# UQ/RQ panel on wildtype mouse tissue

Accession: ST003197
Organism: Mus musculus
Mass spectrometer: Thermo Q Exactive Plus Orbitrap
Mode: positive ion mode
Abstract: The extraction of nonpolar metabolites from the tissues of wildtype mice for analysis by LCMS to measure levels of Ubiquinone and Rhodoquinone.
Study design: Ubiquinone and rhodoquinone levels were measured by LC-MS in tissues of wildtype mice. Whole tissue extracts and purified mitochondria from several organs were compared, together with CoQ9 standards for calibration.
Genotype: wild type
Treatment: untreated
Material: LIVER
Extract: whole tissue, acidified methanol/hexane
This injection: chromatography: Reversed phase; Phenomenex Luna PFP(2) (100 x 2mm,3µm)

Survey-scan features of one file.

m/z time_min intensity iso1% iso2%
632.645 7.62 1.4e4 - -
730.566 7.62 1.4e4 - -
879.623 7.63 3.4e4 - -
890.658 7.63 2.3e4 - -
942.720 7.63 2.0e4 - -
677.484 7.63 1.9e4 - -
775.571 7.63 1.7e4 - -
659.516 7.63 1.5e4 - -
648.479 7.63 1.3e4 - -
825.596 7.64 1.5e4 - -
823.596 7.64 1.5e4 - -
947.706 7.66 1.9e4 - -
731.549 7.66 1.7e4 - -
675.496 7.66 1.7e4 - -
929.664 7.68 2.2e4 - -
967.722 7.68 1.5e4 - -
638.608 7.69 3.1e4 - -
659.531 7.69 1.5e4 - -
750.527 7.69 1.4e4 - -
929.675 7.70 2.4e4 - -
632.637 7.70 1.8e4 - -
653.467 7.70 1.5e4 - -
904.653 7.70 1.3e4 - -
926.694 7.71 2.4e4 - -
666.642 7.72 2.5e4 - -
928.699 7.73 1.6e4 - -
837.610 7.74 2.0e4 61 -
671.473 7.74 1.9e4 - -
930.681 7.74 1.5e4 - -
949.704 7.75 2.3e4 - -
672.535 7.76 2.2e4 - -
642.518 7.76 1.5e4 - -
792.597 7.76 1.4e4 - -
614.486 7.77 1.7e4 - -
797.569 7.78 1.8e4 - -
738.507 7.79 2.1e4 - -
649.450 7.79 2.0e4 - -
762.564 7.79 1.4e4 - -
838.620 7.79 1.4e4 - -
791.555 7.79 1.3e4 - -
855.629 7.80 2.4e4 - -
795.590 7.80 1.7e4 - -
632.641 7.80 1.5e4 - -
693.472 7.80 1.3e4 - -
945.731 7.81 1.6e4 - -
928.712 7.81 1.4e4 - -
890.652 7.82 1.9e4 - -
858.674 7.82 1.9e4 - -
843.713 7.82 1.8e4 - -
821.614 7.82 1.8e4 - -
605.411 7.82 1.5e4 - -
835.598 7.82 1.5e4 - -
888.751 7.82 1.5e4 - -
829.619 7.82 1.5e4 - -
853.600 7.82 1.4e4 - -
952.704 7.82 1.3e4 - -
645.451 7.84 2.0e4 - -
825.585 7.85 1.5e4 - -
926.710 7.86 2.2e4 - -
683.432 7.86 1.8e4 - -
809.566 7.86 1.4e4 - -
928.699 7.87 2.2e4 - -
783.604 7.87 1.5e4 - -
673.495 7.89 2.1e4 - -
783.572 7.89 1.6e4 - -
751.526 7.89 1.6e4 - -
683.426 7.89 1.4e4 - -
658.512 7.90 2.0e4 - -
950.692 7.90 1.8e4 - -
601.520 7.90 1.8e4 32 -
788.614 7.90 1.5e4 - -
786.583 7.90 1.4e4 - -
771.587 7.91 1.4e4 - -
874.784 7.91 1.4e4 - -
787.588 7.92 2.6e4 - -
638.612 7.92 2.3e4 56 -
635.463 7.92 2.1e4 - -
899.763 7.92 2.0e4 - -
945.711 7.92 1.9e4 70 -
963.720 7.92 1.7e4 - -
651.452 7.92 1.5e4 - -
649.444 7.94 1.6e4 - -
642.512 7.96 1.7e4 - -
605.413 7.96 1.4e4 - -
815.630 7.97 1.4e4 - -
677.485 7.98 1.7e4 - -
755.570 7.98 1.5e4 - -
645.448 7.99 2.1e4 - -
840.663 7.99 1.7e4 - -
810.553 7.99 1.6e4 - -
688.525 7.99 1.4e4 - -
857.662 8.00 3.1e4 - -
799.571 8.00 2.9e4 - -
951.701 8.00 2.8e4 - -
811.575 8.00 2.8e4 - -
809.594 8.00 2.0e4 - -
829.619 8.00 1.7e4 - -
853.617 8.00 1.6e4 - -
961.714 8.00 1.5e4 - -
837.600 8.01 2.2e4 - -
952.719 8.01 1.7e4 - -
842.696 8.01 2.0e4 - -
861.619 8.01 1.7e4 - -
732.558 8.01 1.6e4 - -
737.531 8.01 1.9e4 - -
644.508 8.01 1.8e4 - -
926.704 8.02 2.6e4 - -
928.711 8.02 2.5e4 - -
840.678 8.02 2.5e4 - -
858.671 8.02 2.4e4 - -
630.619 8.02 2.2e4 - -
757.581 8.02 2.0e4 - -
648.479 8.02 1.9e4 - -
783.594 8.02 1.9e4 - -
842.704 8.02 1.9e4 - -
793.584 8.02 1.7e4 - -
930.687 8.02 1.6e4 - -
747.536 8.02 1.5e4 - -
954.730 8.02 1.5e4 - -
874.781 8.02 1.4e4 - -
770.617 8.02 1.4e4 - -
640.593 8.02 2.4e4 - -
697.654 8.02 1.8e4 - -
788.600 8.02 1.6e4 - -
851.595 8.02 1.4e4 - -
646.461 8.02 1.3e4 - -
671.469 8.02 2.5e4 - -
903.646 8.02 2.4e4 50 -
737.547 8.02 2.0e4 - -
880.655 8.02 1.9e4 - -
843.721 8.02 1.7e4 - -
774.576 8.02 1.6e4 - -
847.634 8.02 1.5e4 61 -
691.493 8.02 1.5e4 - -
769.594 8.02 1.4e4 - -
674.490 8.02 1.4e4 - -
767.529 8.03 1.5e4 - -
825.579 8.03 2.0e4 - -
760.583 8.03 1.4e4 - -
730.563 8.03 1.4e4 - -
955.734 8.03 1.3e4 - -
949.689 8.04 3.0e4 - -
872.763 8.04 2.5e4 - -
839.668 8.04 2.5e4 - -
835.583 8.04 1.7e4 63 -
902.698 8.04 1.5e4 - -
823.610 8.04 1.4e4 - -
857.664 8.04 3.2e4 - -
929.670 8.04 3.1e4 - -
813.604 8.04 3.1e4 - -
943.716 8.04 2.9e4 - -
890.659 8.04 2.7e4 - -
673.484 8.04 2.7e4 - -
641.357 8.04 2.5e4 - -
811.573 8.04 2.4e4 - -
619.440 8.04 2.4e4 - -
942.723 8.04 2.3e4 - -
953.723 8.04 2.2e4 68 -
645.450 8.04 2.2e4 - -
856.651 8.04 1.9e4 - -
859.688 8.04 1.8e4 - -
827.595 8.04 1.8e4 - -
659.529 8.04 1.7e4 - -
759.567 8.04 1.6e4 - -
731.552 8.04 1.6e4 - -
957.711 8.04 1.4e4 - -
833.439 8.04 1.3e4 - -
945.714 8.04 2.1e4 - -
947.688 8.04 2.0e4 - -
601.534 8.04 1.7e4 - -
863.649 8.05 3.1e4 - -
888.768 8.05 1.8e4 - -
783.587 8.05 1.6e4 - -
821.612 8.05 1.5e4 - -
751.526 8.05 1.3e4 - -
809.580 8.05 1.5e4 - -
732.544 8.05 1.3e4 - -
837.597 8.05 1.9e4 - -
675.504 8.05 1.6e4 - -
632.636 8.05 1.4e4 - -
880.626 8.05 2.1e4 - -
660.497 8.05 1.5e4 - -
737.546 8.06 2.2e4 - -
926.721 8.06 2.2e4 - -
688.532 8.06 1.9e4 - -
904.678 8.06 1.6e4 - -
716.553 8.06 1.7e4 - -
877.739 8.06 1.5e4 - -
710.513 8.06 1.4e4 - -
793.579 8.07 1.8e4 - -
648.473 8.07 1.6e4 - -
683.433 8.07 1.9e4 - -
693.474 8.07 1.4e4 - -
926.696 8.08 2.2e4 - -
773.560 8.08 1.8e4 - -
845.618 8.08 1.4e4 - -
888.750 8.08 1.4e4 - -
614.493 8.08 1.6e4 - -
847.616 8.08 1.4e4 - -
903.642 8.08 2.7e4 - -
645.458 8.08 2.1e4 - -
952.761 8.08 1.3e4 - -
776.580 8.08 1.3e4 79 -
942.705 8.09 1.5e4 - -
639.407 8.09 1.4e4 - -
800.588 8.09 1.4e4 - -
965.721 8.09 1.5e4 - -
801.596 8.10 2.6e4 53 -
630.623 8.10 2.2e4 - -
645.449 8.10 2.0e4 - -
928.705 8.10 2.0e4 - -
819.596 8.10 1.8e4 52 -
713.432 8.10 1.8e4 - -
757.579 8.10 1.7e4 - -
930.668 8.10 1.7e4 - -
835.594 8.10 1.6e4 62 -
601.520 8.10 1.6e4 - -
630.488 8.10 1.3e4 - -
635.458 8.10 2.2e4 - -
880.653 8.10 2.1e4 - -
945.714 8.10 2.1e4 69 -
642.518 8.10 2.0e4 - -
859.686 8.10 1.8e4 - -
843.692 8.10 1.4e4 - -
693.482 8.10 1.4e4 - -
877.733 8.10 1.4e4 - -
864.640 8.10 1.4e4 - -
809.587 8.10 2.1e4 - -
605.418 8.10 1.9e4 43 -
659.530 8.10 1.8e4 - -
827.606 8.10 1.7e4 62 -
761.576 8.10 1.6e4 - -
969.735 8.10 1.6e4 - -
789.599 8.10 1.5e4 - -
764.516 8.10 1.4e4 - -
853.621 8.10 1.3e4 - -
677.477 8.11 2.1e4 - -
839.674 8.11 2.1e4 - -
837.603 8.11 1.8e4 - -
843.718 8.11 1.8e4 - -
723.512 8.11 1.5e4 - -
813.604 8.11 2.7e4 - -
673.490 8.11 2.6e4 - -
901.671 8.11 2.0e4 - -
693.476 8.11 1.6e4 - -
752.518 8.11 1.4e4 - -
783.594 8.11 1.5e4 - -
797.570 8.11 1.7e4 - -
649.451 8.12 2.2e4 - -
696.654 8.12 2.8e4 - -
890.663 8.12 2.8e4 - -
674.498 8.12 1.5e4 - -
903.644 8.12 2.7e4 - -
658.514 8.12 2.1e4 - -
929.671 8.12 3.3e4 - -
813.617 8.12 2.9e4 - -
645.446 8.12 2.7e4 - -
657.506 8.12 2.6e4 - -
858.677 8.12 2.6e4 - -
773.567 8.12 2.4e4 - -
856.651 8.12 2.3e4 - -
738.506 8.12 2.1e4 - -
648.474 8.12 2.1e4 - -
942.726 8.12 1.8e4 - -
632.641 8.12 1.7e4 - -
825.567 8.12 1.6e4 - -
691.497 8.12 1.5e4 - -
836.587 8.12 1.4e4 - -
748.547 8.12 1.4e4 - -
750.520 8.13 1.4e4 - -
752.511 8.13 2.0e4 - -
614.491 8.13 1.7e4 - -
705.507 8.13 1.7e4 - -
702.534 8.13 1.4e4 - -
764.526 8.13 1.5e4 - -
755.566 8.13 1.4e4 - -
837.607 8.13 1.8e4 - -
687.451 8.13 1.5e4 - -
706.499 8.13 1.3e4 - -
941.732 8.14 2.7e4 - -
786.597 8.14 1.7e4 - -
823.605 8.14 1.5e4 - -
649.458 8.14 2.3e4 - -
858.665 8.14 2.1e4 - -
945.721 8.14 2.0e4 - -
683.429 8.14 2.0e4 - -
635.464 8.14 1.8e4 - -
747.551 8.14 1.4e4 - -
951.773 8.14 3.2e4 - -
947.690 8.14 2.4e4 - -
759.572 8.14 1.7e4 - -
747.534 8.14 1.6e4 - -
648.464 8.14 1.4e4 - -
948.284 8.14 2.4e4 90 -
911.259 8.14 2.1e4 - -
750.531 8.14 1.5e4 - -
731.549 8.15 1.4e4 - -
940.748 8.15 2.8e4 - -
880.656 8.15 2.3e4 - -
619.443 8.15 2.0e4 - -
827.604 8.15 1.9e4 - -
859.682 8.15 1.9e4 - -
942.708 8.15 1.8e4 - -
840.670 8.15 1.7e4 - -
864.653 8.15 1.6e4 - -
969.720 8.15 1.6e4 - -
904.673 8.15 1.6e4 - -
707.490 8.15 1.5e4 - -
771.605 8.15 1.4e4 - -
946.715 8.15 1.4e4 - -
800.594 8.15 1.4e4 - -
767.540 8.15 1.6e4 - -
757.586 8.15 1.6e4 - -
890.670 8.16 2.7e4 - -
835.606 8.16 1.4e4 - -
859.671 8.16 1.7e4 - -
942.728 8.16 1.7e4 - -
954.738 8.16 1.4e4 - -
903.640 8.16 2.3e4 - -
872.765 8.16 2.1e4 - -
837.600 8.16 2.0e4 - -
809.576 8.16 2.0e4 - -
825.595 8.16 1.9e4 - -
930.187 8.16 1.9e4 - -
797.554 8.16 1.7e4 - -
888.679 8.16 1.6e4 - -
777.574 8.16 1.5e4 - -
877.739 8.16 1.4e4 - -
845.613 8.16 1.4e4 - -
855.636 8.17 3.2e4 - -
839.663 8.17 2.7e4 - -
967.711 8.17 1.8e4 - -
853.614 8.17 1.6e4 - -
872.755 8.17 2.1e4 - -
605.414 8.17 1.6e4 - -
880.649 8.17 1.5e4 - -
809.586 8.17 1.4e4 - -
784.727 8.18 1.8e4 - -
963.705 8.18 1.3e4 - -
745.537 8.18 1.4e4 - -
645.450 8.19 2.5e4 - -
657.512 8.19 2.3e4 - -
858.664 8.19 1.9e4 - -
771.588 8.19 1.5e4 - -
747.533 8.19 1.6e4 - -
965.721 8.19 1.5e4 - -
955.723 8.19 1.5e4 - -
819.599 8.19 2.0e4 - -
614.485 8.19 1.6e4 - -
783.580 8.19 1.6e4 - -
927.716 8.20 3.4e4 - -
949.286 8.20 2.2e4 96 57
840.677 8.20 2.1e4 - -
853.597 8.20 1.4e4 62 -
783.724 8.20 3.0e4 66 -
872.770 8.20 2.1e4 - -
688.531 8.20 2.0e4 - -
677.475 8.20 1.8e4 - -
877.745 8.20 1.6e4 - -
631.566 8.20 1.6e4 - -
765.532 8.20 1.5e4 - -
651.453 8.20 1.4e4 - -
904.658 8.20 1.6e4 - -
948.696 8.20 1.5e4 - -
930.667 8.20 1.5e4 - -
963.725 8.20 1.3e4 - -
942.733 8.20 2.1e4 - -
713.434 8.20 1.8e4 - -
706.501 8.20 1.7e4 - -
672.521 8.20 1.7e4 - -
675.503 8.20 1.7e4 - -
793.587 8.20 1.6e4 - -
769.596 8.20 1.6e4 - -
707.493 8.20 1.5e4 - -
845.606 8.20 1.5e4 - -
732.554 8.21 1.8e4 - -
809.595 8.21 1.7e4 - -
792.595 8.21 1.4e4 - -
811.576 8.21 3.0e4 - -
899.750 8.21 2.8e4 - -
953.727 8.21 2.5e4 - -
888.766 8.21 1.8e4 - -
829.610 8.21 1.6e4 - -
774.579 8.21 1.5e4 - -
861.622 8.21 1.4e4 69 -
810.567 8.21 1.4e4 - -
753.516 8.21 1.3e4 - -
855.641 8.21 3.2e4 - -
943.719 8.21 2.9e4 - -
837.602 8.21 2.3e4 - -
631.475 8.21 1.9e4 - -
835.591 8.21 1.8e4 - -
803.595 8.21 1.6e4 - -
963.707 8.21 1.5e4 - -
601.533 8.21 1.5e4 - -
643.438 8.21 1.4e4 - -
770.608 8.21 1.3e4 - -
863.659 8.21 3.1e4 - -
839.651 8.21 3.0e4 - -
890.658 8.21 2.9e4 - -
